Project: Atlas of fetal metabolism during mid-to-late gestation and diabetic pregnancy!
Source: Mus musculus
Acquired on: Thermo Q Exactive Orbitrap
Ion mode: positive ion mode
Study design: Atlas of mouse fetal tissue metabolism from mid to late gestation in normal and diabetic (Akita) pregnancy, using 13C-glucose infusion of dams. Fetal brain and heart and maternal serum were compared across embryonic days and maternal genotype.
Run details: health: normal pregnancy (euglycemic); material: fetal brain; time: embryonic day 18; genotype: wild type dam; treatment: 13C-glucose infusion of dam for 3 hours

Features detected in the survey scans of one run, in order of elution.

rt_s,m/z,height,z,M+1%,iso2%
587,224.1276,1.2e4,-,-,-
590,304.1601,5.7e4,-,-,-
590,386.2305,3.8e4,-,-,-
590,265.0550,3.2e4,-,-,-
590,212.0747,2.7e4,-,-,-
590,993.7038,2.5e4,-,-,-
590,828.7553,2.5e4,-,-,-
590,145.0968,2.4e4,-,-,-
590,360.1486,2.0e4,-,-,-
590,99.0555,1.3e4,-,-,-
593,488.1622,1.6e5,1,22,-
593,276.1545,8.6e4,-,-,-
593,88.0386,8.0e4,-,-,-
593,383.2160,5.5e4,-,-,-
593,305.1601,5.4e4,-,-,-
593,452.1495,3.4e4,-,-,-
593,681.3533,3.1e4,-,-,-
593,587.1084,2.8e4,-,-,-
593,932.0367,2.3e4,-,-,-
593,993.3020,2.3e4,-,-,-
593,206.1019,1.2e4,-,-,-
593,160.1328,1.2e4,-,-,-
593,594.3067,1.0e4,-,-,-
596,322.1231,1.7e5,-,-,-
596,812.0911,1.2e5,1,34,-
596,263.0864,1.2e5,-,-,-
596,612.1783,1.2e5,1,28,-
596,350.1543,1.2e5,1,14,-
596,446.1153,9.3e4,-,-,-
596,424.1545,8.5e4,-,-,-
596,158.0440,8.0e4,-,-,-
596,834.0642,7.3e4,1,31,-
596,547.1628,6.5e4,-,-,-
596,241.0808,5.3e4,-,-,-
596,269.0759,5.2e4,-,-,-
596,70.2408,4.6e4,-,-,-
596,76.2735,4.3e4,-,-,-
596,394.1441,3.8e4,-,-,-
596,451.1656,3.7e4,-,-,-
596,565.1259,3.6e4,-,-,-
596,363.1496,3.3e4,-,-,-
596,329.0035,2.7e4,-,-,-
596,594.1854,2.6e4,-,-,-
596,384.0696,2.2e4,-,-,-
596,378.1492,1.9e4,-,-,-
596,257.1681,1.8e4,-,-,-
596,206.0547,1.5e4,-,-,-
596,217.0814,1.2e4,-,-,-
599,290.0971,8.8e4,1,16,-
599,305.1510,7.1e4,-,-,-
599,257.1483,4.6e4,-,-,-
599,349.0606,4.5e4,-,-,-
599,708.1140,3.4e4,-,-,-
599,447.0372,2.9e4,-,-,-
599,368.0931,2.8e4,-,-,-
599,204.0266,2.5e4,-,-,-
599,460.1659,2.1e4,-,-,-
599,305.1308,1.6e4,-,-,-
599,330.2009,1.5e4,-,-,-
599,218.1380,1.4e4,-,-,-
599,468.0974,1.4e4,-,-,-
599,271.2257,1.1e4,-,-,-
603,192.0497,9.3e4,-,-,-
603,186.9998,5.7e4,-,-,-
603,426.0058,2.7e4,-,-,-
603,365.2055,1.9e4,-,-,-
603,162.1120,1.6e4,-,-,-
603,288.9778,1.1e4,-,-,-
606,291.0813,1.2e5,-,-,-
606,146.9799,4.4e4,-,-,-
606,617.1521,4.1e4,-,-,-
606,554.1401,4.0e4,-,-,-
606,917.2461,3.8e4,-,-,-
606,439.2092,1.1e4,-,-,-
606,240.1699,1.0e4,-,-,-
606,153.0906,9.3e3,-,-,-
609,212.0127,1.1e5,-,-,-
609,238.0370,1.0e5,-,-,-
609,399.1430,5.8e4,1,25,-
609,669.0768,4.9e4,1,48,61
609,308.0815,4.8e4,-,-,-
609,146.1648,4.4e4,-,-,-
609,212.1737,4.1e4,-,-,-
609,212.1358,3.9e4,-,-,-
609,74.0969,3.5e4,-,-,-
609,313.0629,3.2e4,-,-,-
609,827.7520,2.2e4,-,-,-
609,824.2456,2.0e4,-,-,-
609,228.2315,1.6e4,-,-,-
609,104.0426,1.3e4,-,-,-
609,284.0521,1.3e4,-,-,-
609,104.0592,9.4e3,-,-,-
609,338.3406,8.1e3,-,-,-
612,250.0500,8.9e4,-,-,-
612,309.1644,7.9e4,-,-,-
612,382.1990,6.1e4,-,-,-
612,212.0730,4.8e4,-,-,-
612,651.1084,3.7e4,-,-,-
612,212.1110,3.3e4,-,-,-
612,613.1983,3.3e4,-,-,-
612,70.5705,1.8e4,-,-,-
612,754.1751,1.7e4,-,-,-
612,274.1753,1.4e4,-,-,-
615,372.0441,9.1e4,-,-,-
615,590.0873,7.8e4,1,23,-
615,277.1020,7.7e4,-,-,-
615,376.9994,3.8e4,-,-,-
615,657.1219,3.7e4,-,-,-
615,746.0955,3.5e4,1,35,-
615,300.1906,3.1e4,-,-,-
615,537.0968,2.4e4,-,-,-
615,556.1365,1.1e4,-,-,-
619,375.2223,6.4e4,-,-,-
619,188.1151,5.7e4,-,-,-
619,104.1029,5.0e4,-,-,-
619,301.1512,4.8e4,-,-,-
619,612.1249,3.3e4,-,-,-
619,330.0717,2.9e4,-,-,-
619,204.1468,2.3e4,-,-,-
619,104.0916,2.3e4,-,-,-
622,104.1096,1.4e5,-,-,-
622,104.1113,9.6e4,-,-,-
622,711.1239,9.4e4,1,25,18
622,104.1192,7.6e4,-,-,-
622,733.1050,4.7e4,1,34,-
622,245.0760,3.8e4,-,-,-
622,285.0684,2.2e4,-,-,-
622,332.0524,1.4e4,-,-,-
626,248.0755,8.9e4,-,-,-
626,249.0707,6.2e4,-,-,-
626,206.1516,1.8e4,-,-,-
626,148.0963,1.7e4,-,-,-
626,152.0702,8.2e3,-,-,-
626,201.1591,7.9e3,-,-,-
626,106.0499,7.9e3,-,-,-
629,142.9382,8.5e4,-,-,-
629,105.1042,4.7e4,-,-,-
629,137.9829,2.9e4,-,-,-
629,397.1009,2.7e4,-,-,-
629,164.9200,2.1e4,-,-,-
629,244.0228,2.0e4,-,-,-
629,183.9647,1.8e4,-,-,-
629,224.9779,1.8e4,-,-,-
629,176.9610,1.7e4,-,-,-
629,260.0004,1.5e4,-,-,-
629,198.9427,1.5e4,-,-,-
629,218.9739,8.3e3,-,-,-
629,262.8963,8.0e3,-,-,-
629,92.0709,7.1e3,-,-,-
633,104.1177,5.1e4,-,-,-
633,104.0798,5.1e4,-,-,-
633,529.9844,2.0e4,-,-,-
633,200.1832,6.3e3,-,-,-
636,104.0944,4.1e4,-,-,-
636,117.1022,2.9e4,-,-,-
636,185.1532,6.7e3,-,-,-
640,466.0118,5.6e4,-,-,-
640,604.9182,1.8e4,-,-,-
640,990.9120,1.5e4,-,-,-
640,205.1291,1.4e4,-,-,-
640,927.9971,1.3e4,-,-,-
640,528.9227,1.1e4,-,-,-
640,270.1801,1.1e4,-,-,-
640,507.0257,9.3e3,-,-,-
640,284.2938,7.6e3,-,-,-
640,546.9355,6.5e3,-,-,-
643,484.9739,1.7e5,1,12,7
643,547.9698,1.7e5,1,27,13
643,506.9564,1.2e5,1,12,-
643,523.9699,1.1e5,1,22,9
643,212.1050,8.2e4,-,-,-
643,212.0680,7.3e4,-,-,-
643,265.1108,6.1e4,1,12,-
643,506.9419,5.8e4,1,27,21
643,564.9962,4.1e4,1,34,22
643,213.0704,3.0e4,-,-,-
643,524.9539,3.0e4,-,-,-
643,528.9409,2.8e4,-,-,-
643,563.9475,2.5e4,-,-,-
643,569.9516,2.4e4,-,-,-
643,193.0337,2.0e4,-,-,-
643,250.0372,1.8e4,-,-,-
643,541.9802,1.8e4,-,-,-
643,626.9011,1.4e4,-,-,-
643,214.0738,1.3e4,-,-,-
643,152.0557,1.1e4,-,-,-
643,232.1170,8.4e3,-,-,-
643,146.1171,7.5e3,-,-,-
646,217.0222,1.5e5,-,-,-
646,216.0188,1.4e5,-,-,-
646,211.0638,8.5e4,-,-,-
646,297.0557,6.7e4,-,-,-
646,218.0255,5.6e4,-,-,-
646,230.9895,5.0e4,-,-,-
646,606.0823,4.2e4,1,54,-
646,212.0508,4.1e4,-,-,-
646,298.0590,2.9e4,-,-,-
646,299.0622,2.9e4,-,-,-
646,236.9976,2.4e4,-,-,-
646,256.0293,2.3e4,-,-,-
